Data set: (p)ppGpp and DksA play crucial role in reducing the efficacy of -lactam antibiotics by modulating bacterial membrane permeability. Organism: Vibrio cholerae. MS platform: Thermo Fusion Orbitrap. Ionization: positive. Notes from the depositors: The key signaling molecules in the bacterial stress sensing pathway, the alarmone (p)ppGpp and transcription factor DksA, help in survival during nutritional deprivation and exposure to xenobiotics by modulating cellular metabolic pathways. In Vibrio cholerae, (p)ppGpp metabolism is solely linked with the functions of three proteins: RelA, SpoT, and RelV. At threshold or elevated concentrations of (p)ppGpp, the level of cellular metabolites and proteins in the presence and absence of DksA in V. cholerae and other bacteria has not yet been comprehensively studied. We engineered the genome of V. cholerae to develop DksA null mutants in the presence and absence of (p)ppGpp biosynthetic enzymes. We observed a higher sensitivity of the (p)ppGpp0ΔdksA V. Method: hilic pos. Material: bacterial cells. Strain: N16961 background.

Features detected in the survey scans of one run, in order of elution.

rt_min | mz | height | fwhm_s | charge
7.59 | 148.6567 | 1.0e4 | 28 | -
7.59 | 564.7553 | 7.4e3 | 21 | -
7.59 | 270.8027 | 7.2e3 | 34 | -
7.59 | 252.8574 | 6.3e3 | 21 | -
7.59 | 360.8010 | 5.5e3 | 11 | -
7.62 | 138.9384 | 2.0e4 | 60 | -
7.62 | 131.1180 | 1.6e4 | 59 | -
7.62 | 433.2416 | 1.5e4 | 73 | -
7.62 | 316.8370 | 1.3e4 | 34 | -
7.62 | 350.7512 | 1.3e4 | 27 | -
7.62 | 222.1125 | 8.1e3 | 449 | -
7.62 | 298.8710 | 8.0e3 | 27 | -
7.62 | 212.8440 | 7.5e3 | 27 | -
7.62 | 218.8660 | 7.3e3 | 76 | -
7.62 | 586.7377 | 6.8e3 | 11 | -
7.62 | 344.8401 | 6.2e3 | 14 | -
7.62 | 234.1337 | 6.2e3 | 11 | -
7.62 | 220.8574 | 5.7e3 | 23 | -
7.62 | 338.7718 | 5.5e3 | 7 | -
7.65 | 415.2116 | 3.2e4 | 193 | 1
7.65 | 292.7926 | 2.4e4 | 39 | -
7.65 | 174.1601 | 1.5e4 | 62 | -
7.65 | 352.7484 | 1.3e4 | 34 | -
7.65 | 234.8913 | 1.2e4 | 34 | -
7.65 | 473.2648 | 9.3e3 | 55 | -
7.65 | 236.8885 | 6.7e3 | 16 | -
7.65 | 374.7956 | 6.3e3 | 16 | -
7.65 | 502.7549 | 6.0e3 | 20 | -
7.68 | 156.0768 | 2.3e4 | 69 | -
7.68 | 111.0554 | 1.6e4 | 129 | -
7.68 | 274.2741 | 1.2e4 | 90 | -
7.68 | 297.0582 | 1.1e4 | 195 | -
7.68 | 115.0503 | 8.0e3 | 66 | -
7.68 | 416.7282 | 8.0e3 | 20 | -
7.68 | 289.1412 | 7.6e3 | 112 | -
7.68 | 418.7726 | 7.2e3 | 27 | -
7.68 | 382.7959 | 6.9e3 | 34 | -
7.68 | 216.2264 | 6.7e3 | 110 | -
7.68 | 261.0370 | 5.7e3 | 39 | -
7.71 | 127.1231 | 2.7e4 | 50 | -
7.71 | 356.7722 | 1.5e4 | 41 | -
7.71 | 328.7691 | 1.0e4 | 44 | -
7.71 | 268.8055 | 8.6e3 | 34 | -
7.71 | 580.7295 | 6.8e3 | 35 | -
7.71 | 380.8167 | 6.7e3 | 21 | -
7.71 | 312.7952 | 6.2e3 | 25 | -
7.71 | 538.7317 | 6.2e3 | 25 | -
7.71 | 540.7292 | 5.6e3 | 12 | -
7.71 | 372.8036 | 5.6e3 | 14 | -
7.74 | 274.8265 | 3.0e4 | 34 | -
7.74 | 234.8339 | 2.3e4 | 158 | -
7.74 | 298.8136 | 2.0e4 | 161 | -
7.74 | 348.7591 | 1.7e4 | 43 | -
7.74 | 276.8238 | 1.1e4 | 37 | -
7.74 | 358.7698 | 9.4e3 | 35 | -
7.74 | 195.1228 | 8.0e3 | 21 | -
7.74 | 284.8378 | 7.9e3 | 32 | -
7.74 | 108.0557 | 7.7e3 | 105 | -
7.74 | 414.7308 | 6.7e3 | 30 | -
7.74 | 300.8117 | 6.1e3 | 126 | -
7.74 | 360.8139 | 5.9e3 | 27 | -
7.74 | 518.7289 | 5.8e3 | 27 | -
7.74 | 430.7048 | 5.5e3 | 57 | -
7.77 | 94.0653 | 3.4e4 | 229 | -
7.77 | 216.8678 | 2.6e4 | 101 | -
7.77 | 294.7899 | 1.8e4 | 51 | -
7.77 | 138.0663 | 1.6e4 | 98 | -
7.77 | 98.9190 | 1.3e4 | 87 | -
7.77 | 284.7794 | 1.2e4 | 57 | -
7.77 | 254.8365 | 1.1e4 | 53 | -
7.77 | 210.8469 | 1.1e4 | 34 | -
7.77 | 236.8315 | 9.5e3 | 76 | -
7.77 | 330.7664 | 9.4e3 | 73 | -
7.77 | 528.6819 | 6.7e3 | 44 | -
7.77 | 611.1846 | 6.5e3 | 21 | -
7.77 | 230.8101 | 5.9e3 | 32 | -
7.77 | 318.8346 | 5.9e3 | 25 | -
7.80 | 215.2230 | 4.0e4 | 216 | -
7.80 | 158.9220 | 2.1e4 | 71 | -
7.80 | 366.7249 | 1.4e4 | 62 | -
7.80 | 399.1446 | 7.2e3 | 12 | -
7.83 | 141.1387 | 4.2e4 | 12 | -
7.83 | 270.8104 | 1.6e4 | 73 | -
7.83 | 368.7224 | 1.5e4 | 85 | -
7.83 | 286.7767 | 1.4e4 | 44 | -
7.83 | 318.8163 | 9.1e3 | 44 | -
7.83 | 426.6810 | 6.7e3 | 32 | -
7.83 | 438.8972 | 6.5e3 | 71 | -
7.83 | 466.6815 | 6.2e3 | 41 | -
7.83 | 298.9930 | 5.7e3 | 60 | -
7.86 | 83.0605 | 1.5e4 | 252 | -
7.86 | 137.0459 | 1.2e4 | 245 | -
7.86 | 392.7489 | 7.9e3 | 18 | -
7.86 | 394.7463 | 7.6e3 | 55 | -
7.86 | 155.1431 | 6.1e3 | 28 | -
7.86 | 305.2517 | 5.8e3 | 28 | -
7.86 | 252.8627 | 5.8e3 | 99 | -
7.86 | 594.6592 | 5.7e3 | 20 | -
7.89 | 290.8004 | 2.2e4 | 273 | -
7.89 | 346.7405 | 1.1e4 | 133 | -
7.89 | 350.7566 | 1.0e4 | 53 | -
7.89 | 400.9413 | 7.9e3 | 43 | -
7.89 | 370.7199 | 6.6e3 | 51 | -
7.89 | 568.6351 | 5.8e3 | 59 | -
7.92 | 132.1020 | 1.7e4 | 724 | -
7.92 | 390.7695 | 8.7e3 | 59 | -
7.92 | 360.7092 | 7.6e3 | 272 | -
7.92 | 372.3190 | 6.9e3 | 78 | -
7.92 | 556.7029 | 6.9e3 | 44 | -
7.92 | 552.6611 | 5.8e3 | 20 | -
7.95 | 196.8779 | 4.7e4 | 83 | -
7.95 | 175.1329 | 1.3e4 | 35 | -
7.95 | 152.8883 | 1.1e4 | 124 | -
7.95 | 374.7438 | 9.6e3 | 193 | -
7.95 | 272.8080 | 8.7e3 | 53 | -
7.95 | 195.1216 | 7.0e3 | 23 | -
7.95 | 141.0659 | 5.8e3 | 32 | -
7.95 | 228.8130 | 5.7e3 | 46 | -
7.95 | 554.7056 | 5.6e3 | 35 | -
7.95 | 440.6575 | 5.6e3 | 23 | -
7.98 | 358.9801 | 1.8e4 | 216 | -
7.98 | 372.7462 | 1.2e4 | 160 | -
7.98 | 334.7903 | 1.1e4 | 184 | -
7.98 | 376.2595 | 1.0e4 | 195 | -
7.98 | 148.0605 | 9.0e3 | 74 | -
7.98 | 468.6789 | 7.2e3 | 51 | -
7.98 | 484.2543 | 7.0e3 | 128 | -
7.98 | 247.1653 | 7.0e3 | 37 | -
7.98 | 138.0550 | 6.3e3 | 16 | -
7.98 | 592.6617 | 6.0e3 | 23 | -
7.98 | 358.7120 | 6.0e3 | 64 | -
7.98 | 137.1074 | 5.9e3 | 18 | -
7.98 | 288.7739 | 5.7e3 | 37 | -
8.01 | 332.8109 | 1.0e4 | 69 | -
8.01 | 115.0885 | 6.2e3 | 23 | -
8.01 | 447.1171 | 5.7e3 | 53 | -
8.01 | 494.7027 | 5.6e3 | 32 | -
8.01 | 138.9195 | 5.5e3 | 27 | -
8.04 | 198.8760 | 8.9e3 | 96 | -
8.04 | 83.0857 | 6.1e3 | 32 | -
8.04 | 402.7018 | 5.9e3 | 43 | -
8.04 | 200.1839 | 5.7e3 | 147 | -
8.04 | 141.1135 | 5.6e3 | 27 | -
8.06 | 250.8653 | 1.4e4 | 552 | -
8.06 | 492.7051 | 7.0e3 | 50 | -
8.06 | 185.1536 | 6.2e3 | 18 | -
8.09 | 344.7431 | 1.2e4 | 83 | -
8.09 | 133.1336 | 1.2e4 | 46 | -
8.09 | 195.1228 | 9.0e3 | 25 | -
8.09 | 116.0529 | 8.3e3 | 227 | -
8.09 | 309.2273 | 7.7e3 | 396 | -
8.12 | 394.2895 | 1.2e4 | 66 | -
8.12 | 364.7330 | 1.1e4 | 355 | -
8.12 | 176.0932 | 9.8e3 | 348 | -
8.12 | 406.7436 | 8.3e3 | 177 | -
8.12 | 510.6767 | 5.9e3 | 25 | -
8.15 | 136.0618 | 4.8e4 | 229 | -
8.15 | 228.8179 | 1.8e4 | 272 | -
8.15 | 176.8941 | 8.7e3 | 98 | -
8.15 | 460.6265 | 6.6e3 | 18 | -
8.15 | 85.0762 | 5.8e3 | 12 | -
8.18 | 214.8499 | 1.2e4 | 138 | -
8.18 | 442.6549 | 8.3e3 | 161 | -
8.18 | 263.2492 | 7.6e3 | 27 | -
8.18 | 404.6991 | 6.6e3 | 108 | -
8.21 | 434.7466 | 7.1e3 | 138 | -
8.21 | 570.6796 | 6.9e3 | 206 | -
8.21 | 392.7489 | 6.5e3 | 21 | -
8.24 | 592.6615 | 5.9e3 | 11 | -
8.24 | 530.6792 | 5.6e3 | 41 | -
8.27 | 314.8449 | 6.1e3 | 44 | -
8.30 | 212.8518 | 4.7e4 | 98 | -
8.30 | 308.7665 | 2.7e4 | 284 | -
8.30 | 416.9152 | 7.8e3 | 140 | -
8.30 | 542.6115 | 6.6e3 | 74 | -
8.33 | 310.7639 | 1.9e4 | 298 | -
8.33 | 221.1384 | 7.9e3 | 417 | -
8.33 | 308.7844 | 7.3e3 | 138 | -
8.33 | 108.0809 | 5.8e3 | 147 | -
8.36 | 562.6273 | 5.9e3 | 11 | -
8.39 | 73.0843 | 1.1e4 | 128 | -
8.39 | 304.7481 | 9.7e3 | 346 | -
8.39 | 144.1020 | 6.3e3 | 204 | -
8.39 | 99.0554 | 5.6e3 | 14 | -
8.42 | 116.0707 | 2.0e4 | 39 | -
8.42 | 133.0973 | 1.6e4 | 16 | -
8.42 | 380.6725 | 7.0e3 | 87 | -
8.42 | 120.0808 | 6.1e3 | 34 | -
8.45 | 174.8960 | 4.0e4 | 199 | -
8.45 | 286.7845 | 1.5e4 | 346 | -
8.45 | 292.7979 | 1.1e4 | 318 | -
8.45 | 684.2029 | 7.3e3 | 43 | -
8.45 | 408.7410 | 6.9e3 | 256 | -
8.45 | 306.7400 | 6.8e3 | 172 | -
8.48 | 90.1108 | 7.2e3 | 147 | -
8.48 | 145.1336 | 6.8e3 | 96 | -
8.51 | 331.0450 | 6.2e3 | 71 | -
8.51 | 336.9489 | 6.2e3 | 44 | -
8.54 | 130.0863 | 3.1e4 | 14 | -
8.54 | 128.0707 | 1.2e4 | 18 | -
8.54 | 255.2431 | 7.9e3 | 483 | -
8.54 | 296.9572 | 7.1e3 | 12 | -
8.54 | 134.0812 | 6.2e3 | 71 | -
8.57 | 276.2534 | 9.5e3 | 110 | -
8.57 | 129.1023 | 7.9e3 | 465 | -
8.57 | 460.6264 | 5.8e3 | 57 | -
8.60 | 84.0809 | 2.1e4 | 20 | -
8.60 | 175.1329 | 1.3e4 | 39 | -
8.60 | 370.7199 | 6.5e3 | 85 | -
8.60 | 466.1403 | 6.2e3 | 62 | -
8.63 | 130.0976 | 4.5e4 | 14 | -
8.63 | 127.0979 | 1.7e4 | 16 | -
8.63 | 70.0653 | 1.2e4 | 32 | -
8.63 | 410.7203 | 7.8e3 | 407 | -
8.63 | 213.0748 | 7.5e3 | 14 | -
8.63 | 99.0918 | 7.0e3 | 20 | -
8.66 | 384.6964 | 1.7e4 | 183 | -
8.66 | 536.6035 | 5.6e3 | 12 | -
8.69 | 195.1228 | 9.7e3 | 14 | -
8.69 | 112.0871 | 8.3e3 | 12 | -
8.69 | 336.7879 | 6.5e3 | 85 | -
8.71 | 118.0864 | 2.6e4 | 753 | -
8.71 | 306.7872 | 9.1e3 | 103 | -
8.71 | 494.6056 | 7.0e3 | 53 | -
8.71 | 102.1279 | 6.1e3 | 44 | -
8.71 | 306.2639 | 5.6e3 | 67 | -
8.74 | 165.0509 | 3.3e4 | 135 | 1
8.77 | 98.0602 | 6.6e3 | 110 | -
8.77 | 558.5853 | 6.1e3 | 110 | -
8.77 | 179.1278 | 5.5e3 | 51 | -
8.80 | 226.8208 | 2.3e4 | 447 | -
8.80 | 362.7144 | 1.0e4 | 227 | -
8.80 | 468.6789 | 6.2e3 | 27 | -
8.83 | 408.7228 | 8.7e3 | 129 | -
8.83 | 611.1844 | 7.1e3 | 57 | -
8.83 | 167.0485 | 6.2e3 | 71 | -
8.86 | 226.1591 | 5.9e3 | 165 | -
8.89 | 398.6440 | 5.6e3 | 78 | -
8.92 | 263.2493 | 1.0e4 | 64 | -
8.92 | 484.6528 | 8.1e3 | 314 | -
8.92 | 684.2031 | 6.0e3 | 20 | -
8.95 | 86.0966 | 8.9e3 | 165 | -
8.95 | 270.8849 | 6.0e3 | 25 | -
9.01 | 74.0966 | 6.0e4 | 229 | -
9.01 | 213.8473 | 7.9e3 | 321 | -
9.01 | 420.6730 | 7.7e3 | 113 | -
9.07 | 167.1067 | 6.0e3 | 89 | -
9.10 | 382.6989 | 1.4e4 | 266 | -
9.10 | 374.6860 | 7.9e3 | 336 | -
9.10 | 251.9811 | 7.5e3 | 273 | -
9.10 | 584.6092 | 6.7e3 | 140 | -
9.10 | 127.0867 | 6.6e3 | 206 | -
9.10 | 138.9195 | 6.2e3 | 90 | -
9.13 | 472.5765 | 6.7e3 | 121 | -
9.13 | 394.3469 | 6.2e3 | 202 | -
9.16 | 124.0244 | 7.4e3 | 165 | -
9.19 | 268.1041 | 5.8e3 | 87 | -
9.22 | 195.1228 | 1.1e4 | 30 | -
9.25 | 312.7615 | 7.1e3 | 341 | -
9.25 | 544.6557 | 6.3e3 | 87 | -
9.25 | 274.2459 | 5.6e3 | 112 | -
9.28 | 360.9780 | 9.3e3 | 190 | -
9.31 | 139.0503 | 1.3e4 | 723 | -
9.31 | 195.1229 | 9.4e3 | 20 | -
9.31 | 322.7611 | 6.0e3 | 122 | -
9.34 | 257.2476 | 8.2e3 | 124 | -
9.37 | 269.2112 | 7.5e3 | 133 | -
9.39 | 167.0485 | 5.8e3 | 140 | -
9.39 | 418.6758 | 5.7e3 | 138 | -
9.42 | 378.6809 | 7.7e3 | 256 | -
9.45 | 112.0507 | 1.0e4 | 291 | -
9.45 | 242.2843 | 8.4e3 | 296 | -
9.45 | 355.0115 | 8.3e3 | 234 | -
9.45 | 572.6771 | 7.2e3 | 190 | -
9.48 | 360.7170 | 1.0e4 | 284 | -
9.48 | 378.6751 | 7.2e3 | 121 | -
9.48 | 145.1336 | 5.9e3 | 18 | -
9.48 | 324.7585 | 5.7e3 | 137 | -
9.51 | 276.2535 | 7.9e3 | 12 | -
9.51 | 390.6600 | 7.7e3 | 46 | -
9.51 | 508.6792 | 6.5e3 | 208 | -
9.54 | 392.6518 | 7.5e3 | 256 | -
9.54 | 532.5615 | 6.0e3 | 59 | -
9.54 | 170.8592 | 5.8e3 | 16 | -
9.54 | 104.0788 | 5.6e3 | 66 | -
9.57 | 212.8518 | 3.9e4 | 236 | -
9.57 | 175.1329 | 1.5e4 | 201 | -
9.63 | 458.6289 | 9.1e3 | 188 | -
9.66 | 544.5118 | 5.7e3 | 55 | -
9.69 | 302.7456 | 7.2e3 | 408 | -
9.69 | 218.8660 | 6.4e3 | 59 | -
9.72 | 235.1904 | 7.1e3 | 149 | -
9.72 | 448.6761 | 5.8e3 | 14 | -
9.75 | 195.1228 | 1.1e4 | 12 | -
9.75 | 537.1657 | 8.0e3 | 160 | -
9.75 | 216.2264 | 6.9e3 | 46 | -
9.75 | 167.1067 | 6.0e3 | 87 | -
9.78 | 324.7405 | 2.2e4 | 446 | -
9.78 | 562.6273 | 6.8e3 | 321 | -
9.78 | 588.6514 | 6.1e3 | 20 | -
9.78 | 213.1849 | 6.0e3 | 89 | -
9.78 | 141.0659 | 5.6e3 | 23 | -
9.84 | 546.6532 | 8.1e3 | 272 | -
9.84 | 476.6004 | 5.8e3 | 12 | -
9.84 | 486.5532 | 5.7e3 | 62 | -
9.87 | 195.1226 | 8.7e3 | 11 | -
9.87 | 213.2074 | 7.5e3 | 328 | -
9.96 | 71.0857 | 1.6e4 | 762 | -
9.96 | 137.1074 | 5.6e3 | 23 | -
9.99 | 452.7184 | 6.1e3 | 23 | -
9.99 | 469.2770 | 5.9e3 | 30 | -
10.04 | 186.1601 | 3.7e4 | 124 | -
10.04 | 165.0509 | 3.2e4 | 559 | -
10.04 | 434.6497 | 5.9e3 | 46 | -
10.04 | 524.6532 | 5.7e3 | 20 | -
10.07 | 272.8081 | 6.5e3 | 46 | -
10.10 | 263.2494 | 1.0e4 | 48 | -
10.10 | 388.7201 | 7.3e3 | 313 | -
10.10 | 324.7114 | 6.5e3 | 183 | -
10.10 | 110.0601 | 6.0e3 | 227 | -
10.10 | 452.6077 | 5.9e3 | 9 | -
10.10 | 266.7530 | 5.5e3 | 30 | -
10.13 | 188.1758 | 9.2e3 | 103 | -
10.13 | 392.6577 | 8.0e3 | 35 | -
10.13 | 414.6181 | 6.9e3 | 62 | -
10.13 | 500.6268 | 6.5e3 | 41 | -
10.13 | 98.0602 | 5.8e3 | 66 | -
10.16 | 138.9195 | 5.7e3 | 98 | -
10.16 | 188.1281 | 5.7e3 | 169 | -
10.19 | 328.7356 | 8.0e3 | 361 | -
10.19 | 284.8054 | 5.8e3 | 101 | -
10.22 | 314.7876 | 1.2e4 | 490 | -
10.22 | 386.6939 | 9.0e3 | 307 | -
10.28 | 421.3223 | 5.9e3 | 25 | -
10.28 | 520.6294 | 5.9e3 | 241 | -
10.28 | 234.8399 | 5.7e3 | 89 | -
10.28 | 331.0450 | 5.6e3 | 101 | -
10.31 | 315.2531 | 6.7e3 | 199 | -
10.34 | 212.8423 | 6.2e3 | 43 | -
10.34 | 536.6034 | 5.7e3 | 137 | -
10.37 | 151.1118 | 5.8e3 | 21 | -
10.37 | 170.8594 | 5.5e3 | 14 | -
10.40 | 195.1228 | 8.1e3 | 11 | -
10.40 | 398.6440 | 6.0e3 | 116 | -
10.43 | 388.3423 | 6.9e3 | 563 | -
10.43 | 322.7611 | 5.7e3 | 48 | -
10.43 | 174.1125 | 5.5e3 | 50 | -
10.46 | 191.1278 | 5.9e3 | 27 | -
10.46 | 145.0972 | 5.7e3 | 35 | -
10.46 | 145.1336 | 5.7e3 | 78 | -
10.49 | 199.1329 | 6.4e3 | 50 | -
10.52 | 178.8734 | 5.5e4 | 797 | -
10.52 | 195.1227 | 8.8e3 | 7 | -
10.52 | 436.6471 | 8.0e3 | 364 | -
10.52 | 200.1839 | 6.1e3 | 41 | -
10.52 | 324.7585 | 6.0e3 | 14 | -
10.52 | 611.1847 | 6.0e3 | 44 | -
10.52 | 294.2914 | 5.5e3 | 11 | -
10.55 | 139.1118 | 5.8e4 | 229 | -
10.55 | 684.5654 | 7.0e3 | 18 | -
10.55 | 282.2792 | 6.8e3 | 211 | -
10.58 | 402.6680 | 9.0e3 | 251 | -
10.58 | 452.3219 | 8.1e3 | 87 | -
10.58 | 544.6559 | 6.1e3 | 225 | -
10.58 | 179.1278 | 5.6e3 | 39 | -
10.61 | 207.1744 | 5.9e3 | 14 | -
10.64 | 108.0809 | 6.2e3 | 43 | -
10.67 | 310.8203 | 6.1e3 | 34 | -
10.67 | 137.1074 | 6.1e3 | 92 | -
10.70 | 460.6265 | 7.0e3 | 169 | -
10.75 | 252.8054 | 1.1e4 | 405 | -
10.78 | 181.0285 | 5.8e4 | 225 | -
10.84 | 157.1700 | 6.8e4 | 37 | 1
10.84 | 168.1231 | 7.3e3 | 64 | -
10.84 | 484.2543 | 6.2e3 | 112 | -
10.87 | 250.8079 | 2.4e4 | 705 | -
10.87 | 288.7820 | 8.9e3 | 303 | -
10.90 | 482.6555 | 7.2e3 | 307 | -
10.90 | 96.0445 | 5.6e3 | 68 | -
10.90 | 153.0911 | 5.5e3 | 100 | -
10.96 | 306.7744 | 1.8e4 | 470 | -
10.96 | 232.8418 | 1.5e4 | 598 | -
10.99 | 366.7307 | 8.6e3 | 364 | -
10.99 | 500.6269 | 5.9e3 | 48 | -
10.99 | 248.1857 | 5.7e3 | 36 | -
11.02 | 382.7049 | 5.9e3 | 34 | -
11.02 | 98.0602 | 5.7e3 | 55 | -
11.05 | 434.7467 | 6.0e3 | 121 | -
11.05 | 472.5766 | 6.0e3 | 29 | -
11.08 | 90.0551 | 1.3e4 | 735 | -
11.08 | 380.7070 | 8.9e3 | 268 | -
11.08 | 213.1849 | 7.5e3 | 117 | -
11.08 | 170.8593 | 5.6e3 | 18 | -
11.14 | 103.0755 | 6.9e4 | 231 | 1
11.14 | 287.7799 | 6.5e3 | 323 | -
11.14 | 442.6549 | 5.9e3 | 50 | -
11.14 | 390.7179 | 5.8e3 | 124 | -
11.17 | 252.8628 | 6.2e3 | 165 | -
11.20 | 136.1050 | 1.2e4 | 762 | -
11.20 | 334.3033 | 7.7e3 | 73 | -
